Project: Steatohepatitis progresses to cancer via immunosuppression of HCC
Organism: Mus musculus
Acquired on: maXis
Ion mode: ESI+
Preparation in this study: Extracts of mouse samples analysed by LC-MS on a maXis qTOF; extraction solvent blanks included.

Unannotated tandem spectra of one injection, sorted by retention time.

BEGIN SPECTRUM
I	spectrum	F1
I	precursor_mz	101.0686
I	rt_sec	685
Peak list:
[101.0696:100]
[98.0473:2]
[98.0048:5]
[88.9936:5]
[88.0167:5]
[79.9948:5]
END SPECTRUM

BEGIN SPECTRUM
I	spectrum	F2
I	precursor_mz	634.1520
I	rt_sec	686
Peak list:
[634.1526:100]
[632.4686:7]
[631.4527:8]
[631.4189:7]
[601.1771:5]
[495.5062:6]
[494.4877:16]
[374.1107:12]
[373.0995:16]
[372.1120:4]
[305.1560:5]
[303.0518:4]
[302.0537:5]
[301.0643:6]
[267.2300:4]
[226.0415:8]
[225.0525:6]
[187.9114:4]
END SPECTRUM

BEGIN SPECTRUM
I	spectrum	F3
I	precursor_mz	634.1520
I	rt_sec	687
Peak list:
[634.1468:100]
[632.5178:4]
[632.4553:4]
[511.0985:4]
[495.5059:7]
[494.4901:9]
[446.1236:4]
[374.0946:4]
[373.0999:14]
[372.1078:8]
[357.0720:6]
[355.0651:4]
[301.0613:7]
[288.0091:4]
[286.0134:5]
[231.0288:3]
[225.0387:5]
[224.0585:3]
END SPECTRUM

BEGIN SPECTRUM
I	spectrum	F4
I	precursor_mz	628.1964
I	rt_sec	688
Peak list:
[445.1168:21]
[429.0926:8]
[373.0989:13]
[372.1017:9]
[371.1010:100]
[359.0300:8]
[357.0686:8]
[356.0676:18]
[355.0705:57]
[300.0600:19]
[299.0622:49]
[297.0821:19]
[285.0098:27]
[281.0500:23]
[225.0458:25]
[223.0643:58]
[207.0321:9]
[167.0540:10]
END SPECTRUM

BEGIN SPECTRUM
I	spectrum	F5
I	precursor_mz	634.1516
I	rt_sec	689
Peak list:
[634.1552:100]
[631.4500:8]
[578.2525:7]
[494.4885:37]
[439.3127:8]
[397.3730:6]
[373.1085:20]
[362.9356:8]
[358.0677:17]
[317.2135:7]
[286.0087:6]
[283.0510:10]
[264.2866:7]
[225.0452:10]
[223.0690:10]
[201.1121:7]
[185.1330:6]
[115.0813:6]
END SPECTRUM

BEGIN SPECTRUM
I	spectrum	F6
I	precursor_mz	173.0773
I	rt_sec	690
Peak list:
[173.0787:100]
[158.9681:8]
[150.0117:8]
[132.9241:8]
[131.9259:11]
[130.9347:19]
[130.0578:14]
[101.0684:11]
END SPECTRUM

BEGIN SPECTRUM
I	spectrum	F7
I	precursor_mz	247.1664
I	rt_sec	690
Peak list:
[247.1675:19]
[212.1353:11]
[205.9132:8]
[188.9899:15]
[175.1131:6]
[133.9685:14]
[124.0840:100]
[80.9434:7]
END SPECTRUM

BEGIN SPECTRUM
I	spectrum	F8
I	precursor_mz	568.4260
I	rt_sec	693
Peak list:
[568.4268:100]
[477.3680:9]
[476.3594:21]
[430.3228:4]
[349.2564:4]
[237.1649:4]
[197.1266:5]
[185.1350:4]
[183.1148:4]
[181.1018:4]
[171.1181:10]
[159.1173:7]
[145.0994:7]
[135.1146:7]
[134.1069:5]
[133.0995:5]
[131.0813:6]
[119.0842:6]
END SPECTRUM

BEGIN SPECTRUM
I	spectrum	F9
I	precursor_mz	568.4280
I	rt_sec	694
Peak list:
[568.4272:100]
[566.5772:6]
[477.3657:7]
[476.3649:17]
[338.2612:12]
[211.1455:10]
[209.1273:4]
[199.1425:6]
[197.1324:5]
[185.1323:5]
[183.1162:11]
[173.1320:5]
[147.1144:5]
[145.0999:12]
[143.0849:7]
[133.0971:5]
[121.0979:6]
[119.0831:4]
END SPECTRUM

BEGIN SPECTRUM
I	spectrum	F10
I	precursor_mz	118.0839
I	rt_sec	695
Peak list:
[118.0840:100]
[94.9421:7]
[76.9290:16]
END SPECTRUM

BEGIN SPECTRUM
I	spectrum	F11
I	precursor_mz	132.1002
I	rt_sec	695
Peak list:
[132.1023:28]
[123.9619:19]
[121.9642:100]
[116.9697:3]
[115.9632:3]
[107.0080:6]
[105.9922:4]
[97.0117:3]
[88.1098:4]
[86.0927:31]
[79.9891:4]
END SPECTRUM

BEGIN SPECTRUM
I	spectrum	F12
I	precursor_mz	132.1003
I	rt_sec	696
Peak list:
[132.0998:69]
[127.9440:5]
[126.0169:5]
[123.9666:14]
[121.9635:100]
[121.0206:7]
[120.0260:26]
[111.0178:35]
[103.0510:3]
[98.9452:10]
[87.0974:15]
[86.0946:66]
[78.9965:11]
END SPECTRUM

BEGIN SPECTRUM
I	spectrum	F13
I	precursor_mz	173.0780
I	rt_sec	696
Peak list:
[173.0787:100]
[154.9624:7]
[151.9401:9]
[149.9388:9]
[148.9785:9]
[133.9299:26]
[130.0639:15]
[115.9582:12]
[114.0565:10]
END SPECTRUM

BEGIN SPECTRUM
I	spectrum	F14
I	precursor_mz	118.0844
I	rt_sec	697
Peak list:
[118.0847:100]
[76.9268:8]
END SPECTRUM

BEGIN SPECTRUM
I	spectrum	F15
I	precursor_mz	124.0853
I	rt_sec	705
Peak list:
[124.0859:100]
[121.0128:2]
[115.9609:1]
[110.8442:1]
[105.9538:1]
END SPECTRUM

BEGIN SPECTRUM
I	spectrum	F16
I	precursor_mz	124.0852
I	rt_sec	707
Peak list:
[124.0857:100]
[116.9687:1]
[83.0567:1]
END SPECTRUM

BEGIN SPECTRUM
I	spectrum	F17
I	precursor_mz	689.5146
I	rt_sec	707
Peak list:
[689.5195:73]
[687.4378:18]
[686.5212:9]
[686.4365:41]
[599.6835:8]
[553.5411:13]
[552.5342:37]
[550.5118:13]
[549.5011:60]
[548.5031:100]
[466.0396:10]
[422.7954:10]
[394.2748:12]
[253.2219:12]
[184.0687:9]
[139.1092:9]
[137.0050:8]
[87.0412:8]
END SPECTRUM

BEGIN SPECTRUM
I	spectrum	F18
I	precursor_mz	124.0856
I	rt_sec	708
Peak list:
[124.0852:100]
[121.9654:1]
[118.0334:1]
[116.9706:3]
[115.9572:1]
[112.0070:3]
[107.0618:1]
[96.0803:1]
[96.0418:1]
[94.8983:1]
[83.0577:1]
END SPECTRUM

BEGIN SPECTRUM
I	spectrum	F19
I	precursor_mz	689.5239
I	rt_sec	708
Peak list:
[689.5167:78]
[687.4982:13]
[687.4633:13]
[687.4232:9]
[686.5138:7]
[686.4349:64]
[552.5453:14]
[550.5139:7]
[549.4803:9]
[548.5041:100]
[418.2701:9]
[386.7674:7]
[326.3062:9]
[320.2971:9]
[296.2917:8]
[216.0661:14]
[184.8898:9]
[184.0764:10]
END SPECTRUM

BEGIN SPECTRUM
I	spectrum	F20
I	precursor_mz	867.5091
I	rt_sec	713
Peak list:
[867.5126:100]
[865.5524:2]
[766.4435:3]
[765.4686:2]
[669.3615:5]
[594.2984:2]
[593.2685:3]
[581.3358:5]
[533.2482:3]
[493.2706:5]
[383.1713:3]
[323.1798:3]
[317.8963:2]
[310.1772:2]
[309.1697:2]
[299.2662:2]
[295.1518:5]
[193.0879:3]
END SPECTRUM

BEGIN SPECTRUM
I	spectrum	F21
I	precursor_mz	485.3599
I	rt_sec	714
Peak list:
[485.3604:100]
[483.3953:4]
[482.3474:3]
[444.3901:5]
[402.7080:4]
[369.7883:5]
[347.7959:4]
[324.9163:5]
[313.0812:4]
[299.9493:4]
[288.9673:3]
[284.8071:3]
[283.1143:4]
[282.9730:3]
[203.0525:3]
[184.0697:5]
[135.1168:4]
[80.9450:3]
END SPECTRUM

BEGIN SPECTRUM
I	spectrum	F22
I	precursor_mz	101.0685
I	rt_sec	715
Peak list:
[101.0690:100]
[98.0052:6]
[88.9994:6]
END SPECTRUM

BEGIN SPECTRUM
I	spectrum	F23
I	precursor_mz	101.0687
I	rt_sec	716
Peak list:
[101.0689:100]
[94.9434:8]
END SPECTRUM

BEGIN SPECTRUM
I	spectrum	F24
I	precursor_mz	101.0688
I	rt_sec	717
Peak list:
[101.0685:100]
[99.0024:4]
[98.0076:6]
[88.9988:6]
[79.9909:8]
END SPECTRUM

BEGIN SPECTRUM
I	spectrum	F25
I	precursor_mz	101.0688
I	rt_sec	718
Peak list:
[101.0689:100]
[98.0037:6]
[88.9998:11]
END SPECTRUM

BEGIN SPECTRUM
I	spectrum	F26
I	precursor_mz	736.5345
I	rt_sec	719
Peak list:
[736.5345:100]
[734.5779:11]
[732.9777:8]
[732.5823:7]
[600.2897:6]
[573.5204:11]
[572.5229:17]
[554.5127:15]
[554.4702:5]
[353.1886:5]
[339.2855:5]
[313.2745:7]
[313.2516:9]
[300.2839:5]
[282.2808:8]
[254.2500:5]
[251.2879:6]
[184.0714:23]
END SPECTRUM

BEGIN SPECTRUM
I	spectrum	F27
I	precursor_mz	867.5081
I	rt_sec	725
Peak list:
[867.5106:100]
[864.4357:4]
[595.3522:4]
[582.3307:4]
[581.3226:5]
[493.2817:5]
[467.1540:3]
[399.7664:3]
[384.2501:3]
[383.1599:4]
[321.2284:3]
[312.2949:3]
[309.1661:11]
[295.1492:12]
[244.8493:3]
[207.1009:5]
[190.0564:3]
[184.0723:5]
END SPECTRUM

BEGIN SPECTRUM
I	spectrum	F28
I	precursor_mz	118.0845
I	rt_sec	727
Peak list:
[118.0849:100]
[104.9292:4]
[76.9336:7]
END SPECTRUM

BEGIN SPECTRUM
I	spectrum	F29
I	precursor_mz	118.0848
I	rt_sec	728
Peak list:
[118.0844:100]
[76.9285:14]
END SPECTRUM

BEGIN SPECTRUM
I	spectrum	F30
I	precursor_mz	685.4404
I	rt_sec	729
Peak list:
[685.4328:100]
[683.5081:20]
[683.4495:13]
[682.3929:6]
[646.9272:5]
[597.9620:6]
[542.4884:6]
[529.3599:6]
[484.7187:6]
[469.1471:5]
[409.2740:6]
[376.2410:5]
[355.0707:5]
[337.2421:5]
[224.1278:6]
[200.1238:7]
[184.0704:16]
[133.0614:6]
END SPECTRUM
